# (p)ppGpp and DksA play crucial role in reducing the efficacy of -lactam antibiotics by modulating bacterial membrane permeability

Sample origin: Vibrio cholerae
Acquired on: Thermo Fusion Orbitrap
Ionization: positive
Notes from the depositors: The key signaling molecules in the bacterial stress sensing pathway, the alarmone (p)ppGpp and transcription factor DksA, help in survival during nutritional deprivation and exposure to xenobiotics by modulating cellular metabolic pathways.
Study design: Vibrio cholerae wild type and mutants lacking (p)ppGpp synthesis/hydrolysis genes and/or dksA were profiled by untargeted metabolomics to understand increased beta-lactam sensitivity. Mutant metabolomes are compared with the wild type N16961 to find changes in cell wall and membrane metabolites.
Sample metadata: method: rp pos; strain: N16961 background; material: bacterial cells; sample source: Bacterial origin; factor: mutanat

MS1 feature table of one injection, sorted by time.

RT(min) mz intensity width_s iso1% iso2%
3.91 247.129 4.4e5 5 11 -
3.91 152.057 4.1e5 7 - -
3.91 291.070 3.3e5 7 - -
3.91 306.081 2.3e5 7 - -
3.91 285.096 4.2e4 5 - -
3.97 880.190 1.1e5 12 33 -
4.00 902.172 3.7e4 16 41 -
4.06 375.115 3.4e5 7 - -
4.09 376.102 3.7e4 7 - -
4.21 163.977 8.8e4 303 - -
4.21 331.198 3.9e4 5 - -
4.21 251.150 3.8e4 7 - -
4.24 464.081 2.9e5 9 15 3
4.27 263.070 2.4e5 7 9 -
4.29 285.083 2.7e5 5 - -
4.29 307.065 1.6e5 5 - -
4.29 153.041 8.4e4 5 - -
4.32 121.086 4.4e4 76 - -
4.35 597.678 8.2e5 7 48 -
4.35 608.669 2.9e5 7 46 -
4.35 619.661 1.1e5 9 56 -
4.35 616.652 6.1e4 7 50 -
4.35 609.657 5.1e4 7 - -
4.35 624.134 4.6e4 7 40 -
4.35 630.651 4.2e4 9 - -
4.38 276.108 3.5e5 7 13 -
4.41 298.090 2.7e5 7 - -
4.41 318.166 6.7e4 7 - -
4.41 737.320 4.3e4 7 - -
4.47 166.086 1.7e6 7 10 -
4.47 120.081 2.8e5 7 - -
4.47 374.630 4.9e4 5 - -
4.47 348.177 4.1e4 11 - -
4.53 479.187 1.0e5 5 - -
4.59 367.641 8.4e4 7 - -
4.59 808.357 6.1e4 7 - -
4.59 404.682 3.9e4 7 - -
4.65 525.183 6.0e4 5 21 -
4.74 648.272 1.4e5 5 - -
4.80 261.145 2.9e5 12 12 -
4.80 537.099 3.7e4 12 40 -
4.83 196.097 4.6e4 5 - -
4.86 255.059 1.6e5 20 9 -
4.86 233.077 6.3e4 18 - -
4.86 474.118 5.3e4 7 - -
4.89 302.196 3.0e5 5 - -
4.92 220.118 2.2e5 5 - -
4.92 242.100 1.1e5 5 - -
4.92 327.094 5.5e4 5 - -
4.92 646.257 4.6e4 5 - -
4.94 209.042 1.8e5 5 - -
4.94 169.050 1.0e5 5 - -
5.00 243.183 9.4e4 5 28 -
5.12 326.110 1.9e6 7 13 -
5.12 348.092 3.2e5 7 - -
5.12 135.102 6.5e4 133 - -
5.12 364.065 3.9e4 5 - -
5.18 719.309 6.5e5 7 - -
5.18 311.099 2.4e5 5 - -
5.18 333.081 1.1e5 5 - -
5.24 229.155 9.6e4 11 - -
5.27 730.243 2.2e5 5 31 9
5.27 365.625 1.2e5 5 32 -
5.27 752.225 4.2e4 5 38 -
5.39 80.050 5.9e4 152 - -
5.48 205.097 2.8e5 5 13 -
5.48 188.071 1.0e5 5 - -
5.48 293.191 4.5e4 7 32 -
5.53 298.097 5.1e5 5 11 -
5.53 549.078 1.6e5 7 35 -
5.53 728.227 1.0e5 7 32 -
5.53 227.175 6.7e4 5 - -
5.53 364.617 4.0e4 7 30 -
5.53 239.149 3.8e4 9 - -
5.56 80.050 5.8e4 21 - -
5.56 261.131 4.3e4 9 - -
5.74 396.544 6.4e4 9 - -
5.80 149.003 1.0e5 271 5 -
5.80 316.212 4.4e4 5 - -
5.86 231.170 1.1e5 7 - -
5.86 371.217 1.0e5 9 56 -
5.86 125.039 5.6e4 236 - -
5.86 556.322 3.7e4 9 59 -
5.89 343.708 3.6e4 7 - -
5.95 185.081 4.2e4 9 - -
6.04 207.063 4.0e4 16 - -
6.07 185.081 4.6e4 7 - -
6.10 346.197 3.4e5 7 14 -
6.10 305.157 4.7e4 7 - -
6.10 283.175 4.2e4 5 - -
6.19 132.958 7.5e4 199 - -
6.22 137.133 5.4e5 518 - -
6.22 162.991 3.7e4 18 - -
6.37 87.081 4.7e4 69 - -
6.39 403.128 4.1e4 284 - -
6.42 417.549 9.6e4 9 - -
6.48 665.318 4.8e4 11 32 -
6.57 349.183 5.9e4 7 - -
6.57 344.228 5.8e4 7 - -
6.57 327.201 4.1e4 11 - -
6.60 457.112 1.7e5 7 - -
6.75 414.897 2.0e5 9 62 -
6.75 245.186 1.2e5 7 - -
6.75 348.213 7.1e4 9 54 -
6.78 377.224 4.6e4 9 56 -
6.96 359.229 5.1e4 5 - -
6.99 238.099 5.0e4 7 - -
7.13 377.146 1.3e5 5 - -
7.13 399.128 4.2e4 5 - -
7.16 340.260 7.5e4 7 - -
7.16 362.241 6.5e4 7 - -
7.22 360.213 1.2e5 7 16 -
7.25 443.766 1.2e5 7 43 -
7.25 446.261 9.7e4 7 16 -
7.28 437.236 8.0e4 7 - -
7.28 88.076 3.9e4 161 - -
7.37 162.991 3.8e4 18 - -
7.40 80.050 6.6e4 99 9 -
7.40 521.257 3.7e4 7 - -
7.43 87.081 1.0e5 142 7 -
7.49 476.307 9.4e4 5 - -
7.49 481.262 7.9e4 5 - -
7.49 459.280 5.9e4 7 24 -
7.49 239.089 4.6e4 7 - -
7.58 241.068 4.3e5 7 - -
7.58 236.113 1.6e5 7 - -
7.58 159.065 1.5e5 7 - -
7.61 301.169 4.3e4 355 - -
7.67 231.170 5.6e4 7 - -
7.67 182.190 4.9e4 7 - -
7.72 609.309 5.3e4 7 - -
7.72 604.354 3.9e4 7 - -
7.78 564.359 9.7e4 5 27 -
7.78 569.314 9.1e4 7 - -
7.78 547.333 7.8e4 7 28 -
7.78 197.078 4.5e4 7 - -
7.81 111.081 1.1e5 18 6 -
7.81 475.326 9.3e4 5 - -
7.81 453.344 8.0e4 7 - -
7.84 240.202 1.0e5 302 - -
7.87 199.094 1.2e5 9 7 -
7.90 591.359 7.4e4 5 - -
7.90 608.385 6.7e4 5 - -
7.90 613.341 6.5e4 5 34 -
7.90 197.018 5.2e4 12 - -
7.93 611.197 6.5e4 7 - -
7.93 175.036 5.6e4 20 - -
7.99 652.411 5.9e4 5 - -
7.99 635.385 5.2e4 5 - -
7.99 657.367 4.9e4 5 - -
8.02 382.189 4.1e4 5 - -
8.02 379.711 4.0e4 7 - -
8.11 487.219 8.2e5 7 25 -
8.11 134.997 1.2e5 300 - -
8.14 218.212 1.8e5 7 - -
8.14 321.131 1.2e5 9 - -
8.14 566.428 4.6e4 5 - -
8.14 588.410 4.3e4 5 - -
8.14 167.104 4.1e4 7 - -
8.14 693.702 3.7e4 7 - -
8.17 520.795 3.9e4 9 50 -
8.17 523.273 3.8e4 11 46 -
8.20 142.123 7.4e4 20 - -
8.20 241.204 7.0e4 7 - -
8.20 542.808 6.1e4 9 44 -
8.20 545.286 5.9e4 9 41 -
8.26 185.115 9.4e5 9 9 -
8.26 567.299 6.9e4 11 47 -
8.26 304.248 6.6e4 20 22 -
8.26 564.821 5.6e4 11 63 -
8.26 545.317 4.9e4 11 56 -
8.29 163.133 3.8e5 9 8 -
8.29 586.834 7.5e4 9 61 -
8.29 589.312 7.2e4 9 58 -
8.29 107.070 6.8e4 11 - -
8.29 567.330 5.1e4 9 67 -
8.29 593.366 4.3e4 7 - -
8.29 89.060 3.7e4 11 - -
8.32 223.130 1.3e5 9 16 -
8.32 103.075 8.2e4 161 - -
8.32 589.343 7.2e4 9 57 -
8.32 608.847 7.2e4 9 67 -
8.34 211.094 2.0e5 7 - -
8.34 611.325 7.5e4 9 60 -
8.34 611.356 7.3e4 9 58 -
8.37 630.861 8.6e4 11 51 -
8.37 633.338 7.5e4 9 61 -
8.37 217.143 4.0e4 7 - -
8.37 171.149 3.7e4 14 - -
8.40 655.351 7.4e4 7 58 -
8.40 652.874 7.0e4 9 65 -
8.40 633.369 6.8e4 9 62 -
8.40 265.070 6.4e4 5 - -
8.40 227.125 3.6e4 7 - -
8.43 217.047 1.1e5 7 - -
8.43 655.382 6.1e4 9 70 -
8.43 677.395 5.9e4 9 56 -
8.43 163.039 5.7e4 9 - -
8.43 674.887 5.6e4 9 71 -
8.43 306.264 4.6e4 14 20 -
8.43 677.364 4.2e4 11 76 -
8.46 197.078 7.1e4 7 - -
8.46 696.900 4.8e4 9 65 -
8.46 699.377 3.9e4 7 68 -
8.46 699.408 3.6e4 9 89 -
8.49 163.075 4.6e4 7 - -
8.49 486.938 3.7e4 9 69 -
8.52 83.086 5.4e4 51 - -
8.58 132.958 2.5e5 96 3 -
8.61 150.969 1.0e5 92 - -
8.64 116.986 2.9e5 284 3 -
8.64 164.984 1.1e5 154 - -
8.70 213.110 6.3e6 7 10 1
8.70 191.128 2.3e6 7 10 1
8.70 73.029 4.8e5 9 3 -
8.70 208.154 4.0e5 7 10 -
8.70 135.065 1.2e5 5 - -
8.70 275.080 1.1e5 5 - -
8.70 291.053 8.1e4 5 - -
8.70 229.084 7.6e4 7 - -
8.70 259.103 4.4e4 5 - -
8.73 211.133 1.3e6 7 13 -
8.73 233.115 9.0e5 7 12 -
8.73 423.235 1.6e5 5 - -
8.73 118.979 7.2e4 99 - -
8.76 271.094 1.4e5 9 - -
8.76 249.112 8.0e4 7 - -
8.76 266.139 4.1e4 5 - -
8.79 317.141 3.6e4 96 - -
8.82 257.136 8.8e4 7 - -
8.88 246.243 1.5e5 7 - -
8.88 237.110 5.7e4 7 - -
8.88 219.099 4.1e4 7 - -
8.91 211.169 4.2e4 12 - -
8.94 117.091 1.2e5 32 7 -
8.94 750.189 8.9e4 7 44 -
8.94 298.243 6.6e4 137 10 -
8.94 401.160 3.6e4 11 - -
8.97 193.159 1.1e5 9 - -
8.97 233.151 1.1e5 9 13 -
8.97 227.125 9.4e4 7 - -
8.97 207.099 4.7e4 7 - -
8.99 441.152 3.8e4 9 27 -
9.02 239.198 7.1e5 302 - -
9.02 275.089 5.2e4 5 - -
9.05 239.162 9.7e4 268 15 -
9.08 133.035 1.4e5 222 - -
9.08 351.249 3.8e4 9 - -
9.08 284.228 3.6e4 138 - -
9.11 309.204 8.9e4 190 - -
9.11 136.073 5.6e4 271 - -
9.14 245.079 8.3e5 5 12 -
9.14 193.159 1.4e5 7 15 -
9.14 233.151 1.1e5 7 - -
9.14 149.023 7.7e4 9 - -
9.14 97.101 4.5e4 21 - -
9.17 297.240 3.7e5 199 - -
9.17 223.097 2.2e5 5 - -
9.17 177.055 2.2e5 7 - -
9.17 283.224 2.0e5 160 - -
9.20 268.154 3.6e5 5 - -
9.20 162.076 3.0e5 183 - -
9.20 273.110 2.9e5 7 14 -
9.20 116.986 2.5e5 34 - -
9.20 213.146 9.6e4 7 - -
9.20 274.201 9.1e4 5 - -
9.20 213.089 4.3e4 12 - -
9.23 301.105 8.4e4 7 - -
9.23 191.107 5.7e4 14 - -
9.26 228.196 8.5e5 7 14 -
9.26 282.204 6.1e5 7 14 -
9.26 255.159 5.4e5 5 14 -
9.26 277.141 5.3e5 7 14 -
9.26 272.186 2.4e5 5 - -
9.26 250.178 1.8e5 7 - -
9.26 134.081 4.3e4 137 - -
9.26 219.136 3.8e4 9 - -
9.26 197.154 3.8e4 35 - -
9.29 158.154 6.1e5 7 - -
9.29 193.120 1.2e5 7 - -
9.29 247.130 1.1e5 9 17 -
9.29 171.138 1.0e5 9 - -
9.29 279.093 9.9e4 7 22 -
9.32 409.162 1.2e6 7 - -
9.32 404.207 1.1e6 7 - -
9.32 387.180 6.5e5 7 - -
9.32 195.138 6.2e4 9 - -
9.32 215.125 5.6e4 165 - -
9.32 223.133 3.8e4 9 - -
9.32 217.120 3.7e4 11 - -
9.35 101.003 6.6e4 71 - -
9.38 235.169 7.7e4 9 - -
9.38 179.107 5.2e4 7 - -
9.38 289.141 3.6e4 11 - -
9.41 221.154 5.5e4 30 - -
9.41 223.169 4.6e4 16 - -
9.44 376.260 5.9e7 7 22 3
9.44 398.242 1.7e7 9 22 3
9.44 393.286 1.3e7 9 22 2
9.44 773.494 1.1e7 5 47 11
9.44 768.538 5.2e6 5 45 12
9.44 421.317 7.4e5 9 - -
9.44 476.184 5.3e5 5 22 -
9.44 449.349 5.3e5 9 25 3
9.44 444.234 3.3e5 5 22 13
9.44 460.212 3.2e5 7 22 -
9.44 230.248 2.3e5 5 - -
9.44 455.302 2.1e5 7 25 -
9.44 414.216 2.1e5 7 - -
9.44 796.569 1.3e5 7 45 -
9.44 216.612 1.1e5 5 - -
9.44 432.179 1.0e5 5 - -
9.44 465.307 6.5e4 7 - -
9.44 466.155 6.3e4 5 27 -
9.44 466.229 5.5e4 7 - -
9.44 824.601 3.9e4 7 - -
9.47 537.328 3.7e5 11 32 6
9.47 672.492 8.9e4 7 - -
9.47 509.334 6.8e4 7 - -
9.47 225.196 4.9e4 5 - -
9.50 219.159 1.8e5 7 - -
9.53 241.141 5.1e5 7 11 -
9.53 311.185 2.7e5 5 - -
9.53 333.167 2.1e5 5 - -
9.53 251.128 2.0e5 7 - -
9.53 273.110 1.8e5 7 - -
9.53 415.317 5.0e4 7 - -
9.55 317.172 3.9e5 7 17 -
9.55 288.290 2.3e5 9 17 -
9.55 132.958 1.9e5 69 - -
9.55 449.149 1.8e5 7 - -
9.55 583.255 1.7e5 7 35 -
9.55 79.021 1.4e5 325 - -
9.55 277.180 1.3e5 7 - -
9.55 471.131 8.1e4 7 - -
9.55 425.157 5.5e4 7 - -
9.55 175.112 3.6e4 9 - -
9.58 304.300 5.7e6 7 23 2
9.58 432.202 3.1e5 5 - -
9.58 410.221 2.8e5 5 - -
9.58 427.247 1.7e5 5 - -
9.58 295.190 1.7e5 5 - -
9.58 240.201 8.8e4 71 - -
9.58 201.125 4.7e4 12 - -
9.61 267.157 5.4e4 9 - -
9.61 244.263 5.2e4 9 - -
9.61 170.096 4.9e4 7 - -
9.61 407.302 4.3e4 7 - -
9.64 287.141 4.5e4 5 - -
9.64 249.146 4.3e4 9 - -
9.64 201.127 4.0e4 7 - -
9.67 432.238 1.4e6 7 26 -
9.67 437.194 1.3e6 7 25 -
9.67 415.212 8.2e5 7 - -
9.67 249.185 2.7e5 7 - -
9.67 181.159 9.1e4 9 - -
9.67 149.096 6.1e4 9 - -
9.70 195.102 9.9e4 7 - -
9.70 203.141 4.1e4 11 - -
9.73 239.162 4.3e5 9 12 -
9.73 302.305 1.8e5 5 - -
9.73 213.110 1.2e5 71 - -
9.73 233.154 9.8e4 7 - -
9.73 255.157 8.8e4 206 - -
9.73 273.110 6.2e4 7 - -
9.73 760.486 5.7e4 41 49 -
9.73 328.321 4.5e4 7 - -
9.76 369.311 4.2e5 7 25 -
9.76 272.258 2.1e5 5 - -
9.76 293.175 1.9e5 7 - -
9.76 315.157 1.7e5 7 - -
9.76 387.193 1.4e5 5 - -
9.76 215.125 5.8e4 105 - -
9.76 765.465 4.7e4 43 42 -
9.76 237.146 4.0e4 9 - -
9.79 256.300 2.0e5 7 15 -
9.79 228.196 1.2e5 7 - -
9.79 296.220 7.6e4 7 - -
9.79 286.274 5.2e4 7 - -
9.82 414.236 5.9e5 5 - -
9.82 392.254 5.8e5 5 - -
9.82 409.281 2.2e5 5 - -
9.82 179.143 1.4e5 23 13 -
9.85 343.296 8.5e5 7 - -
9.85 341.061 6.1e4 7 - -
9.85 319.079 5.3e4 7 - -
9.88 243.136 8.5e4 11 - -
9.88 101.003 7.7e4 96 - -
9.88 221.154 6.5e4 39 - -
9.88 185.115 5.4e4 89 - -
9.88 385.725 4.6e4 43 50 -
9.91 221.151 5.1e5 5 14 -
9.91 199.169 5.1e5 9 15 -
9.91 181.159 1.7e5 7 - -
9.91 261.146 1.4e5 5 - -
9.91 377.738 1.0e5 44 - -
9.91 316.321 6.8e4 12 - -
9.94 332.331 2.1e6 7 24 3
9.94 203.143 3.0e5 9 14 -
9.94 225.125 1.0e5 9 - -
